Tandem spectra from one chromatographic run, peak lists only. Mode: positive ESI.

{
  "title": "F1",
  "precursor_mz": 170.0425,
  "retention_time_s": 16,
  "peak_list": {"152.0313": 1000,"152.0690": 137,"129.1027": 110,"151.0475": 110,"153.0431": 81,"163.8099": 76,"126.9485": 68,"116.0737": 56,"124.0817": 56,"123.1188": 54}
}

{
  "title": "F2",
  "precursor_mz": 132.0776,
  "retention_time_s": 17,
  "peak_list": {"132.0775": 1000,"86.0984": 135,"90.0566": 114,"114.0681": 10,"87.1032": 7}
}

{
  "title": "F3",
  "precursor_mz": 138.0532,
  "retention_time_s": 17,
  "peak_list": {"138.0508": 1000,"119.0370": 200,"121.0391": 112,"110.0366": 61,"130.0766": 51,"120.0532": 49,"94.0422": 34,"112.0858": 28}
}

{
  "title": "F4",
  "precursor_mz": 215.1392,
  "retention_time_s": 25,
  "peak_list": {"215.1374": 1000,"132.1027": 115,"148.1205": 81,"153.0210": 65,"193.0678": 65,"153.9773": 58,"189.0657": 56,"198.0810": 54,"120.0858": 52,"160.0598": 52,"201.0923": 52,"207.0558": 52,"142.0524": 50,"193.0031": 50,"171.0343": 48,"211.0134": 48,"133.1061": 46,"86.0966": 44,"84.9630": 33}
}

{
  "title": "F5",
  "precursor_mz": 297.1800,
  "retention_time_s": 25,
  "peak_list": {"166.0867": 1000,"120.0812": 611,"132.1039": 315,"167.0894": 252,"121.0816": 65,"86.1002": 50,"103.0539": 42,"149.0618": 42}
}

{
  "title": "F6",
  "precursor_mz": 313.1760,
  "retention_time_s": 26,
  "peak_list": {"182.0823": 1000,"136.0755": 467,"165.0543": 435,"119.0499": 254,"132.1006": 204,"183.0840": 108,"150.0604": 78,"123.0453": 68,"147.0459": 65,"311.2879": 65,"107.0843": 59,"130.0881": 57,"184.1060": 57,"296.1262": 57,"265.2430": 55,"148.0578": 54,"279.2385": 51,"297.1094": 47,"148.0095": 45,"86.1009": 42,"166.0580": 42,"239.0360": 42}
}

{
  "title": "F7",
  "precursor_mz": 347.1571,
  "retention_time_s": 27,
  "peak_list": {"182.0803": 1000,"136.0756": 840,"166.0864": 466,"120.0798": 418,"132.1005": 353,"86.0983": 338,"165.0585": 236,"201.0859": 211,"331.1717": 160,"252.0710": 146,"122.0314": 142,"206.0756": 127,"279.1347": 127,"330.1808": 127,"148.0476": 116,"148.1201": 116,"184.1110": 113,"243.1372": 113,"265.2455": 113,"102.0585": 105,"201.0577": 102,"231.1264": 102}
}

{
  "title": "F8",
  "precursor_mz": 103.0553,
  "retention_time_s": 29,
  "peak_list": {"103.0544": 1000,"95.0489": 131,"84.9620": 77,"77.0391": 52}
}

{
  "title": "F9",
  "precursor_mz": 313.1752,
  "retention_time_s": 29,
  "peak_list": {"182.0808": 1000,"136.0752": 753,"165.0537": 571,"123.0456": 234,"311.2884": 219,"132.1009": 201,"119.0480": 121,"265.2508": 107,"296.1231": 100,"247.2418": 91,"135.1185": 86,"183.0839": 83,"311.1230": 79,"306.6740": 69,"85.1051": 59,"86.0957": 57,"147.0460": 57,"166.0530": 56,"82.0783": 55,"163.1511": 48,"293.1148": 48,"294.0932": 46}
}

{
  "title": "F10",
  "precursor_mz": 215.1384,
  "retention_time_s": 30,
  "peak_list": {"215.1383": 1000,"132.1024": 194,"118.0898": 89,"193.1390": 70,"84.9618": 57,"187.0285": 57,"158.0785": 53,"186.9634": 53,"173.0909": 46,"173.9566": 46,"139.9983": 40,"209.9769": 36,"188.0644": 32,"206.0693": 30}
}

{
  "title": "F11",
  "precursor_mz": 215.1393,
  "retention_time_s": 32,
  "peak_list": {"215.1373": 1000,"140.0311": 93,"116.0601": 91,"193.0063": 86,"129.1053": 72,"173.9878": 70,"102.9696": 63,"85.9663": 58,"158.0906": 54,"86.0659": 51,"86.0980": 51,"150.9670": 49,"173.1333": 49,"132.9598": 44,"132.0976": 37,"189.0419": 33}
}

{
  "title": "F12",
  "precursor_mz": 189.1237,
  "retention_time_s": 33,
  "peak_list": {"189.1219": 1000,"86.0982": 629,"118.0876": 420,"132.1013": 132,"129.1059": 109,"130.0847": 107,"158.1064": 104,"179.1058": 77,"179.0198": 75,"144.1285": 70,"84.0707": 57,"88.0422": 57,"110.1008": 55,"171.1145": 52,"142.9608": 50,"126.1535": 35}
}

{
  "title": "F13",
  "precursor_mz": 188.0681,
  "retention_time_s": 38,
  "peak_list": {"188.0706": 1000,"86.0991": 345,"130.0881": 260,"147.1115": 187,"159.9746": 187,"171.0999": 179,"161.0103": 170,"97.9685": 153,"118.0850": 149,"148.1185": 132,"142.1240": 128,"160.0473": 123,"87.1007": 106,"129.0998": 102,"84.9617": 89,"146.1306": 89,"146.9927": 89,"158.1026": 89,"88.0418": 85,"130.0560": 85,"149.0118": 85,"181.9536": 85}
}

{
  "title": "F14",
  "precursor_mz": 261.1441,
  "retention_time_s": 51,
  "peak_list": {"86.0986": 1000,"261.1431": 657,"243.1311": 381,"148.0601": 220,"143.1180": 157,"118.0886": 151,"246.1354": 134,"197.1338": 131,"147.0759": 114,"175.1062": 114,"242.1494": 111,"200.1277": 104,"218.1050": 101,"129.0707": 96,"81.0724": 93,"228.1232": 93,"140.0086": 88,"116.0334": 83,"220.9371": 81,"230.0568": 81,"258.1437": 78,"187.1107": 76}
}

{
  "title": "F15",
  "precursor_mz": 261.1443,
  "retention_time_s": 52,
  "peak_list": {"261.1429": 1000,"86.0986": 541,"243.1343": 283,"143.1180": 242,"242.1463": 228,"148.0612": 182,"171.1148": 160,"132.1037": 149,"83.0631": 147,"211.1368": 133,"118.0732": 128,"240.0357": 114,"130.0856": 111,"246.1363": 111,"153.8402": 103,"232.1152": 101,"136.0757": 95,"137.1315": 92,"192.9839": 90,"241.0844": 87,"253.0579": 84,"114.0604": 82}
}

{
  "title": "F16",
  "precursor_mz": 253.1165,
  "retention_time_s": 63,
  "peak_list": {"137.0465": 1000,"136.0658": 930,"120.0834": 404,"182.0803": 211,"253.1154": 178,"165.0562": 141,"84.0813": 137,"112.0258": 122,"117.0586": 122,"180.9209": 119,"224.1823": 119,"166.9586": 107,"155.9732": 104,"129.1026": 96,"101.1149": 93,"147.1082": 89,"166.0853": 85,"173.9575": 85,"192.0805": 85,"198.1560": 78,"219.1177": 74,"156.0909": 67}
}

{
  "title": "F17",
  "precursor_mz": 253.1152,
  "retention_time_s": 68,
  "peak_list": {"136.0618": 1000,"137.0461": 865,"253.1157": 300,"129.0959": 121,"112.0280": 106,"138.0639": 103,"229.9278": 97,"244.1248": 94,"97.0791": 88,"233.9935": 85,"201.0037": 79,"120.0381": 76,"214.0990": 74,"234.9493": 74,"197.0471": 71,"115.0768": 65,"238.1100": 59,"241.0807": 59,"116.0667": 56,"117.0522": 56,"182.0859": 56,"198.9159": 56}
}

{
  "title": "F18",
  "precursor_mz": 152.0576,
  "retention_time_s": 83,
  "peak_list": {"152.0579": 1000,"135.0309": 124,"132.9599": 86,"148.9698": 75,"89.0602": 61}
}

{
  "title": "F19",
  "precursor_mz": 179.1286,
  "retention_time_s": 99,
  "peak_list": {"86.0972": 1000,"179.1277": 575,"129.1044": 290,"84.0854": 215,"147.1108": 116,"119.0498": 108,"175.1240": 102,"86.0768": 78,"101.1033": 75,"158.0387": 75,"166.9944": 75,"132.0851": 67,"139.9626": 67,"114.0927": 65,"132.0686": 65,"130.0669": 62,"126.9637": 59,"156.1261": 56,"157.9754": 54,"85.0636": 51,"87.1018": 51,"130.0896": 46}
}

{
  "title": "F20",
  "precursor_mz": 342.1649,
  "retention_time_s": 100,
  "peak_list": {"342.1635": 1000,"227.1035": 755,"199.1067": 423,"173.0909": 412,"110.0724": 344,"116.0700": 187,"340.1953": 155,"315.0196": 152,"138.0648": 146,"228.1329": 129,"298.1795": 124,"211.1393": 116,"165.0573": 112,"86.0999": 107,"229.0999": 107,"209.0927": 99,"326.1737": 94,"208.1140": 92,"117.0760": 88,"228.1094": 88,"163.0909": 81,"200.0649": 81}
}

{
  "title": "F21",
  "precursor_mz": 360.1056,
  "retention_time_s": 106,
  "peak_list": {"136.0619": 1000,"86.0985": 302,"360.1057": 281,"147.0778": 224,"215.1389": 198,"358.1942": 167,"243.1363": 160,"213.1587": 142,"350.1788": 131,"230.0766": 128,"242.1487": 117,"231.0962": 101,"185.1651": 100,"81.0359": 98,"84.0459": 93,"214.1561": 91,"197.1296": 76,"211.1451": 75,"249.1106": 75,"343.1968": 73,"137.0661": 71,"230.1153": 66}
}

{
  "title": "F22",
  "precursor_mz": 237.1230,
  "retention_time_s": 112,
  "peak_list": {"166.0863": 1000,"237.1215": 525,"120.0823": 357,"86.0985": 250,"201.1234": 181,"147.1122": 140,"167.0901": 131,"220.1346": 110,"141.1006": 89,"208.1373": 89,"173.1281": 80,"130.0844": 79,"110.0736": 76,"84.0850": 74,"234.1363": 63,"129.0999": 62,"199.1745": 62,"191.1161": 61,"156.0765": 60,"213.0482": 57,"187.1052": 56,"121.0853": 54}
}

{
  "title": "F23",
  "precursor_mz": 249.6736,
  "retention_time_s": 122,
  "peak_list": {"86.0985": 1000,"199.1802": 754,"175.1185": 440,"227.1730": 201,"87.1008": 83,"129.1013": 61,"242.1596": 58,"200.1848": 56,"213.1224": 50,"223.0943": 48,"110.0726": 47,"209.1012": 45,"158.0927": 45,"84.0819": 42,"140.0866": 41,"130.1043": 40}
}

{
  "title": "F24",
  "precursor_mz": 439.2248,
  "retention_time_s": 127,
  "peak_list": {"354.1706": 1000,"354.6753": 294,"171.1129": 217,"215.1378": 190,"143.1183": 178,"439.2218": 135,"110.0730": 98,"227.1031": 89,"355.1736": 85,"389.6893": 74,"199.1087": 67,"86.0982": 65,"221.1047": 64,"239.1103": 63,"396.1468": 54,"437.2126": 51,"436.7422": 51,"230.1175": 45,"231.0984": 43,"120.0800": 42}
}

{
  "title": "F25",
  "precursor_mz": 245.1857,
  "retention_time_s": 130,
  "peak_list": {"86.0982": 1000,"245.1853": 793,"199.1818": 64,"87.1010": 64,"129.1018": 58}
}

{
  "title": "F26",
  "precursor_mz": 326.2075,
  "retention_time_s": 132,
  "peak_list": {"326.2059": 1000,"229.1541": 395,"86.0995": 267,"120.0824": 211,"116.0722": 208,"211.1433": 150,"213.1576": 127,"183.1463": 103,"185.1613": 69,"104.0525": 59,"84.0844": 57,"129.1021": 56,"175.1147": 56,"106.9982": 51,"126.0551": 48,"201.1227": 48,"213.1244": 47,"212.1500": 45,"230.1602": 45,"197.1052": 43,"147.1128": 43,"143.1244": 40}
}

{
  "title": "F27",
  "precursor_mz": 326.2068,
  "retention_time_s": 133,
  "peak_list": {"326.2033": 1000,"229.1556": 757,"116.0721": 409,"211.1414": 325,"213.1597": 250,"129.1026": 196,"185.1642": 172,"230.1590": 154,"86.0959": 141,"183.1442": 129,"84.0833": 112,"120.0799": 108,"185.1293": 57,"320.1814": 56,"201.1213": 51,"227.1105": 51,"195.1149": 49,"217.1105": 49,"256.1844": 46,"177.1031": 45,"229.1134": 45,"147.1140": 44}
}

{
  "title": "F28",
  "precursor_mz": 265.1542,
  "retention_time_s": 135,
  "peak_list": {"265.1538": 1000,"120.0822": 411,"166.0868": 302,"86.0980": 234,"121.0848": 109,"116.0720": 98,"104.0565": 94,"110.0726": 74,"219.1475": 63,"156.0789": 58,"117.0756": 55,"118.0857": 52,"178.0908": 50,"222.0553": 46,"131.0539": 42,"214.1010": 42,"263.1360": 40,"206.1012": 40,"119.0750": 38,"148.0440": 38,"176.0829": 38,"194.8665": 37}
}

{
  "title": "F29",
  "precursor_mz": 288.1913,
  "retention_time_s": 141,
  "peak_list": {"157.0975": 1000,"129.1030": 848,"288.1909": 532,"86.0982": 360,"171.1132": 317,"132.1021": 314,"143.1179": 231,"175.1075": 84,"116.0728": 79,"158.1020": 76,"189.1243": 67,"118.0879": 67,"133.1045": 62,"172.1142": 40}
}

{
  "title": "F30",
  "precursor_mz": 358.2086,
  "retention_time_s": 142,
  "peak_list": {"201.1223": 1000,"86.0986": 758,"229.1178": 453,"242.1447": 414,"228.1353": 377,"215.1380": 335,"183.1150": 296,"84.0824": 279,"246.1541": 259,"116.0699": 258,"129.1036": 237,"243.1316": 234,"101.0728": 224,"244.1582": 190,"197.1271": 163,"158.0945": 150,"358.2084": 150,"88.0410": 148,"84.0467": 145,"175.1189": 141,"342.2057": 119,"87.1007": 115}
}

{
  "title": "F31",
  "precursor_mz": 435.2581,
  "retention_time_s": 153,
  "peak_list": {"329.1811": 1000,"185.1657": 684,"213.1595": 422,"86.0980": 303,"329.6822": 294,"435.2569": 172,"227.1051": 127,"204.1341": 104,"199.1079": 102,"318.1779": 100,"215.1390": 93,"120.0816": 86,"129.1039": 75,"263.1403": 66,"431.2637": 64,"330.1834": 63,"155.0811": 58,"186.1675": 56,"214.1602": 51,"432.7287": 51,"244.1674": 46,"84.0817": 44}
}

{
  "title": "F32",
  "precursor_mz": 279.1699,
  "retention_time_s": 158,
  "peak_list": {"86.0983": 1000,"279.1689": 604,"120.0818": 160,"166.0866": 155}
}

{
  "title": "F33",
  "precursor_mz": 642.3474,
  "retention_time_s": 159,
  "peak_list": {"642.3437": 1000,"472.2391": 613,"226.1178": 572,"342.1630": 365,"272.1618": 247,"639.3651": 238,"355.1601": 207,"640.3692": 193,"473.2372": 174,"245.1116": 134,"183.1504": 124,"525.2726": 120,"198.1248": 118,"197.1306": 105,"640.4456": 102,"357.1728": 78,"201.1212": 72,"640.8302": 69,"230.1181": 68,"455.2109": 68,"214.1194": 67,"86.0981": 64}
}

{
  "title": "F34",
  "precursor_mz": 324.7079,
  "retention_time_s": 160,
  "peak_list": {"86.0982": 1000,"199.1806": 491,"120.0833": 336,"204.1351": 303,"275.1736": 224,"324.7064": 215,"191.1178": 171,"147.1148": 158,"129.1016": 140,"200.1834": 128,"84.0813": 127,"227.1744": 117,"130.0863": 98,"276.1725": 82,"186.1223": 76,"261.1621": 73,"233.1657": 71,"183.1511": 66,"219.1133": 66,"308.1451": 59,"101.1098": 57,"205.1396": 55}
}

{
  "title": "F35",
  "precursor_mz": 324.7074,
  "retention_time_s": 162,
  "peak_list": {"86.0978": 1000,"199.1803": 866,"324.7059": 485,"227.1742": 367,"120.0819": 315,"204.1334": 242,"200.1819": 161,"147.1140": 136,"129.1002": 132,"275.1707": 129,"130.0852": 98,"228.1769": 82,"186.1264": 59,"187.1103": 51,"84.0811": 46,"205.1374": 42}
}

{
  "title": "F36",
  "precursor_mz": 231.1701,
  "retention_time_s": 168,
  "peak_list": {"160.1341": 1000,"231.1697": 629,"86.0982": 317,"157.1324": 279,"185.1278": 148,"161.1342": 94,"221.1493": 62,"147.1115": 50,"150.0210": 50,"85.9402": 46,"163.0742": 42}
}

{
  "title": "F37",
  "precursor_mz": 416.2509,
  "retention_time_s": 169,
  "peak_list": {"416.2470": 1000,"86.0982": 722,"189.0880": 553,"116.0704": 485,"161.0908": 439,"401.2882": 395,"407.2473": 391,"407.7500": 257,"175.1173": 249,"199.1797": 231,"288.2061": 219,"171.1131": 207,"143.1194": 169,"215.1380": 167,"158.0935": 163,"201.1225": 163,"214.1146": 155,"155.0847": 154,"243.1293": 152,"372.7382": 152,"84.0833": 145,"171.0793": 145}
}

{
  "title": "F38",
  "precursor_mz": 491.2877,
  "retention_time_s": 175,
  "peak_list": {"229.1548": 1000,"230.1570": 167,"136.0762": 139,"489.2610": 127,"86.0989": 96,"235.1445": 85,"260.1578": 84,"120.0790": 79,"263.1386": 78,"229.1196": 74,"201.1233": 73,"489.7602": 68,"116.0721": 63,"242.1494": 62,"357.1771": 58,"488.2674": 57,"129.1038": 53,"243.1388": 49,"101.0725": 49,"235.1061": 40,"197.1311": 40}
}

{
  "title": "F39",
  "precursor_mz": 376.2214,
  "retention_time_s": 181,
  "peak_list": {"376.2213": 1000,"263.1378": 759,"86.0991": 532,"205.0955": 447,"188.0710": 435,"211.1459": 259,"120.0792": 238,"264.1386": 196,"243.1329": 169,"227.1798": 165,"187.1436": 156,"262.1239": 145,"265.1604": 133,"374.2362": 133,"206.0963": 131,"143.1222": 125,"369.7003": 125,"159.0911": 122,"171.1148": 116,"191.1030": 106,"132.0982": 105,"166.0821": 105}
}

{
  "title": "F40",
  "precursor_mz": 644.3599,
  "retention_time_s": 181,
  "peak_list": {"416.2136": 1000,"229.1541": 941,"285.1185": 824,"398.1974": 321,"417.2161": 296,"215.1393": 293,"173.0899": 271,"267.1100": 260,"276.1343": 254,"642.2915": 251,"642.3484": 249,"641.3411": 235,"202.0824": 232,"183.1521": 215,"86.0964": 204,"120.0801": 193,"303.1197": 190,"641.5425": 190,"268.0912": 187,"227.1042": 173,"185.0581": 170,"641.3032": 170}
}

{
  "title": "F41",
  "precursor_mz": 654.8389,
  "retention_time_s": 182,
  "peak_list": {"654.8390": 1000,"427.2549": 501,"171.1140": 273,"428.2618": 237,"373.1718": 224,"245.1160": 221,"653.3206": 160,"183.1490": 151,"227.1014": 149,"652.8619": 139,"300.1548": 134,"86.0989": 122,"651.3646": 118,"652.3520": 118,"330.1994": 113,"233.1484": 109,"199.1066": 97,"201.1244": 96,"187.1117": 93,"374.1563": 90,"331.2130": 88,"130.0483": 87}
}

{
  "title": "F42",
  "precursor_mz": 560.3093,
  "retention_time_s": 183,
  "peak_list": {"560.3036": 1000,"445.2522": 845,"229.1551": 739,"296.1976": 442,"558.3179": 435,"86.0992": 379,"557.3246": 367,"247.1099": 326,"215.1393": 319,"173.1290": 309,"314.2099": 268,"183.1505": 203,"201.1269": 203,"159.0931": 191,"147.0747": 184,"183.1114": 174,"557.2702": 172,"167.0818": 167,"557.7805": 167,"189.0870": 164,"302.1470": 162,"120.0819": 159}
}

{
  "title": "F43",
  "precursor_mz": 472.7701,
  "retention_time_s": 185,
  "peak_list": {"472.7698": 1000,"428.2620": 590,"86.0983": 525,"242.1505": 340,"229.1540": 213,"355.2350": 174,"352.1980": 174,"429.2662": 171,"408.7412": 166,"169.1330": 163,"101.0728": 151,"370.2094": 143,"343.1954": 112,"197.1301": 111,"215.1366": 107,"243.1348": 103,"120.0805": 97,"157.1336": 95,"231.1111": 93,"116.0723": 85,"411.2361": 84,"215.1178": 83}
}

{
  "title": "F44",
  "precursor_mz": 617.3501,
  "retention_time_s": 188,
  "peak_list": {"617.3522": 1000,"187.1441": 573,"387.1846": 234,"215.1369": 222,"500.2670": 145,"286.1405": 142,"86.0978": 141,"614.3099": 113,"201.1225": 111,"614.8000": 98,"388.1971": 95,"614.3548": 82,"369.1756": 80,"258.1453": 70,"120.0809": 69,"501.2762": 54,"130.0629": 52,"615.2973": 49,"188.1475": 48,"500.2186": 48,"615.3571": 45,"272.1626": 44}
}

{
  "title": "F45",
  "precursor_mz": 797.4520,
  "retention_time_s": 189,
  "peak_list": {"797.4507": 1000,"471.2573": 519,"212.1018": 431,"325.1865": 257,"214.1179": 228,"327.2085": 135,"584.3425": 128,"472.2559": 118,"280.1650": 97,"538.3057": 92,"651.3853": 91,"86.0992": 90,"184.1100": 90,"215.1195": 74,"326.1737": 74,"643.3409": 73,"308.1569": 72,"260.1593": 64,"794.4001": 63,"183.1087": 60,"438.2697": 60,"794.4423": 60}
}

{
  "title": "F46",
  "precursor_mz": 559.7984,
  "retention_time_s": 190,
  "peak_list": {"559.7993": 1000,"244.1283": 494,"86.0982": 470,"159.0944": 391,"297.1552": 320,"557.3532": 320,"551.2987": 303,"131.0820": 246,"147.1119": 232,"243.1378": 229,"143.1181": 210,"240.1674": 208,"197.1254": 202,"300.1665": 197,"199.1476": 191,"173.1292": 186,"475.7707": 186,"201.1244": 183,"127.0851": 180,"156.0808": 180,"136.0730": 178,"274.0980": 175}
}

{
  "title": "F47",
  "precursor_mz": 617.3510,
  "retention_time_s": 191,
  "peak_list": {"617.3530": 1000,"187.1464": 487,"215.1365": 334,"615.3271": 325,"387.1908": 292,"286.1420": 267,"615.3677": 267,"86.0978": 246,"500.2786": 246,"201.1225": 190,"231.1694": 188,"614.3464": 186,"205.0953": 181,"216.1030": 172,"186.0862": 158,"172.1091": 151,"613.8597": 141,"273.1163": 139,"273.1797": 137,"316.1893": 137,"197.1317": 132,"120.0838": 130}
}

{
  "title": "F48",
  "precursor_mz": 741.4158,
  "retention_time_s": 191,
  "peak_list": {"741.4124": 1000,"415.2193": 676,"228.1372": 256,"471.2550": 194,"284.1246": 188,"416.2196": 163,"155.0811": 162,"739.3477": 160,"212.1030": 159,"738.3538": 156,"166.0876": 117,"610.3224": 117,"213.1023": 109,"415.1814": 106,"739.8624": 99,"737.8395": 89,"183.1122": 88,"211.1436": 86,"231.0965": 85,"500.1883": 85,"739.8232": 83,"229.1164": 82}
}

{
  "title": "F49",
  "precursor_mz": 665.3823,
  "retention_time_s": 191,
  "peak_list": {"665.3810": 1000,"663.3559": 573,"201.1241": 386,"229.1196": 233,"286.1230": 203,"229.1557": 178,"663.3040": 176,"227.1744": 162,"542.2140": 160,"129.1011": 158,"603.3172": 155,"205.1100": 139,"217.1322": 137,"159.0917": 132,"258.1417": 128,"326.2169": 126,"551.2834": 126,"662.3148": 121,"187.1083": 119,"227.0995": 119,"559.9644": 119,"547.8112": 116}
}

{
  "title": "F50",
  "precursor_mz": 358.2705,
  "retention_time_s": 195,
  "peak_list": {"86.0981": 1000,"227.1765": 697,"199.1815": 540,"358.2743": 539,"245.1867": 314,"319.2112": 261,"335.8246": 121,"110.0726": 117,"223.1536": 115,"288.1998": 115,"116.0684": 107,"199.0706": 107,"319.7176": 96,"120.0810": 95,"338.8684": 90,"84.0461": 82,"268.1122": 82,"175.1196": 80,"228.1786": 76,"356.6570": 75,"98.0617": 72,"284.1265": 67}
}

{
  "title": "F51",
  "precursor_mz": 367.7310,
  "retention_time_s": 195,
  "peak_list": {"235.1162": 1000,"86.0986": 678,"120.0837": 478,"157.1337": 283,"288.1918": 281,"185.1241": 202,"306.1555": 154,"182.1063": 146,"200.1382": 144,"166.0891": 141,"177.1022": 141,"339.2199": 139,"110.0804": 134,"132.1036": 132,"263.1435": 129,"191.1259": 127,"240.1266": 124,"336.7269": 122,"87.1014": 120,"136.0847": 120,"367.7296": 120,"167.0849": 110}
}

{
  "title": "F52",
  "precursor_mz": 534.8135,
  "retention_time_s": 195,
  "peak_list": {"534.8171": 1000,"86.0978": 898,"532.2724": 239,"393.2152": 231,"533.2979": 214,"159.0966": 194,"175.1179": 190,"129.1039": 186,"144.0790": 169,"136.0775": 151,"270.1083": 145,"120.0797": 143,"300.1651": 137,"462.7273": 127,"185.1632": 125,"272.1586": 114,"157.1308": 112,"117.0604": 110,"228.1337": 106,"240.1323": 104,"531.9596": 100,"528.2991": 98}
}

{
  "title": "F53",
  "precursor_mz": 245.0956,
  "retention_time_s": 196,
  "peak_list": {"245.0950": 1000,"116.0154": 167,"162.0221": 126,"142.0690": 100,"144.0119": 83,"170.0639": 32,"171.0435": 24,"213.1554": 23,"85.1053": 21,"99.0488": 21,"145.0415": 17,"164.0112": 17,"212.1082": 17,"145.0200": 17,"223.0522": 17,"225.0861": 17,"238.1059": 17,"232.1009": 16,"116.9867": 16,"143.0738": 14,"227.2025": 14,"227.0533": 13}
}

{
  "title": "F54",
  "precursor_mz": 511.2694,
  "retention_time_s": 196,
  "peak_list": {"511.2722": 1000,"157.1333": 773,"185.1291": 623,"86.0995": 481,"120.0813": 333,"300.1531": 310,"84.0477": 191,"509.2758": 184,"235.1047": 147,"301.1508": 147,"173.0909": 140,"201.1227": 125,"347.2004": 125,"413.2398": 116,"441.2048": 115,"263.1029": 113,"266.1496": 109,"495.2695": 109,"508.2872": 109,"326.2044": 107,"295.1662": 102,"475.7376": 98}
}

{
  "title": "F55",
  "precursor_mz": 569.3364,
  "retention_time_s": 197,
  "peak_list": {"230.1136": 1000,"229.1539": 950,"227.1020": 433,"226.1176": 425,"129.1022": 406,"346.1800": 276,"229.1145": 268,"567.3124": 253,"243.1330": 238,"185.1284": 234,"340.1852": 226,"201.1283": 222,"356.2165": 207,"343.2349": 195,"526.5245": 195,"462.2434": 192,"565.9751": 192,"318.9369": 188,"342.1842": 188,"421.1888": 180,"86.0988": 176,"185.1635": 176}
}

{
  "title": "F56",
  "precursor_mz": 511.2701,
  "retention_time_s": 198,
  "peak_list": {"86.0982": 1000,"157.1323": 531,"511.2676": 392,"185.1282": 250,"173.0905": 241,"235.1080": 228,"129.1020": 223,"110.0734": 207,"201.1234": 198,"300.1462": 194,"175.1210": 137,"186.1290": 132,"419.7372": 132,"494.2552": 118,"230.1164": 114,"509.2950": 114,"334.0473": 109,"268.1653": 105,"199.1809": 102,"229.1149": 102,"379.1924": 102,"229.1472": 98}
}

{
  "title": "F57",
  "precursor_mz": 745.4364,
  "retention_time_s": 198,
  "peak_list": {"745.4426": 1000,"660.3971": 376,"742.3751": 245,"743.4252": 238,"742.4525": 209,"227.0947": 167,"243.1578": 164,"743.4596": 157,"660.8892": 150,"173.0954": 148,"661.3862": 148,"594.3149": 138,"275.1646": 131,"741.4554": 126,"383.1855": 124,"542.3087": 124,"247.1054": 119,"340.1496": 119,"743.8998": 117,"686.8160": 112,"743.8421": 112,"741.8852": 109}
}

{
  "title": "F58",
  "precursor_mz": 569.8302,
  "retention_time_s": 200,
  "peak_list": {"230.1121": 1000,"229.1554": 521,"569.8385": 485,"568.2971": 317,"358.1993": 287,"526.5012": 287,"86.0980": 273,"227.1740": 270,"231.1130": 253,"385.1969": 193,"454.2965": 179,"342.1985": 176,"566.7919": 168,"567.7921": 168,"567.2981": 165,"120.0800": 162,"199.1829": 157,"183.1567": 154,"187.0814": 154,"225.1234": 149,"469.2386": 149,"514.2715": 146}
}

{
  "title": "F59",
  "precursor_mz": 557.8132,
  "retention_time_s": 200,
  "peak_list": {"557.8147": 1000,"217.1362": 885,"172.1164": 685,"360.1933": 665,"215.1395": 440,"263.1394": 367,"245.1353": 356,"201.0857": 263,"361.1935": 252,"486.2953": 230,"247.1113": 226,"104.0532": 214,"173.0911": 210,"199.1056": 204,"340.1889": 199,"272.1223": 180,"228.1346": 178,"260.1979": 168,"227.1053": 159,"555.3495": 158,"229.1539": 156,"316.1667": 144}
}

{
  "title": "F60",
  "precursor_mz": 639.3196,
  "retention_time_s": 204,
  "peak_list": {"639.3224": 1000,"596.3509": 488,"284.1241": 364,"254.1540": 334,"573.2643": 250,"120.0807": 236,"213.1658": 236,"347.1363": 236,"597.3525": 236,"86.1003": 225,"242.0764": 210,"415.2227": 191,"636.3692": 188,"272.1632": 184,"276.0701": 184,"199.1067": 182,"129.1053": 163,"243.1324": 163,"229.1499": 161,"290.1137": 161,"474.2411": 158,"159.0826": 148}
}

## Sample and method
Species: Mus musculus
Instrument: maXis
Study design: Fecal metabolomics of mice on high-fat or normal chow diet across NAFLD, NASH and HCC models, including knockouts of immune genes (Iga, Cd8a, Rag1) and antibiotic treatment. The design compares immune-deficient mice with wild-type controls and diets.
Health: SI, NASH, obese, no IgA
Treatment: high-fat diet
Material: feces
Strain: C57Bl/6
Antibiotics: none
Time: 11 months
Method: reverse phase C18, ESI positive, maXis Impact HD
Extract: ethanol-water (9:1)
Genotype: Iga knockout
Project: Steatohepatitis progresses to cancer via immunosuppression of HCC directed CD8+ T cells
